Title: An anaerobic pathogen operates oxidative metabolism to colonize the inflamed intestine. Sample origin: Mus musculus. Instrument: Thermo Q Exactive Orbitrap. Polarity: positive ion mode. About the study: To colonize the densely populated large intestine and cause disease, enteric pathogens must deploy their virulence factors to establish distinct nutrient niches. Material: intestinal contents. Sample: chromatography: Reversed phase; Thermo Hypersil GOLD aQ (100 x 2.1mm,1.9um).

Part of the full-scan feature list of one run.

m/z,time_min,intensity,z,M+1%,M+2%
368.1556,1.14,1.5e6,-,-,-
222.0874,1.14,1.4e6,-,-,-
432.1716,1.14,8.9e5,-,-,-
95.0607,1.14,8.3e5,-,-,-
172.0969,1.14,7.6e5,-,-,-
185.0922,1.14,7.5e5,-,-,-
260.1970,1.15,6.5e6,-,-,-
130.6022,1.15,4.9e6,-,-,-
174.0875,1.15,3.5e6,-,-,-
217.1297,1.15,2.7e6,-,-,-
264.0714,1.15,2.4e6,-,-,-
210.0973,1.15,1.3e6,-,-,-
173.1286,1.15,1.1e6,-,-,-
158.0813,1.15,1.1e6,-,-,-
284.0989,1.15,2.6e6,-,-,-
105.0679,1.15,8.1e5,-,-,-
277.1395,1.15,5.4e6,1,12,-
175.1191,1.15,2.6e6,-,-,-
206.1024,1.15,2.0e6,-,-,-
246.1449,1.15,1.9e6,-,-,-
217.1548,1.15,1.5e6,-,-,-
360.1764,1.15,1.3e6,-,-,-
331.1247,1.15,1.1e6,-,-,-
166.1208,1.15,7.7e5,-,-,-
186.0875,1.16,8.4e6,1,9,-
260.1605,1.16,4.3e6,1,13,-
288.2030,1.16,4.2e6,1,14,-
264.1078,1.16,3.7e6,-,-,-
144.6053,1.16,3.5e6,-,-,-
255.1339,1.16,3.5e6,1,11,-
102.0915,1.16,2.1e6,-,-,-
348.1765,1.16,1.4e6,-,-,-
86.0969,1.16,1.2e6,-,-,-
175.0715,1.16,1.0e6,-,-,-
306.1296,1.16,9.0e5,-,-,-
121.0396,1.16,7.9e5,-,-,-
331.1611,1.16,2.3e6,1,11,17
359.1924,1.16,1.8e6,1,17,-
224.1394,1.16,1.4e6,-,-,-
385.1241,1.16,1.4e6,-,-,-
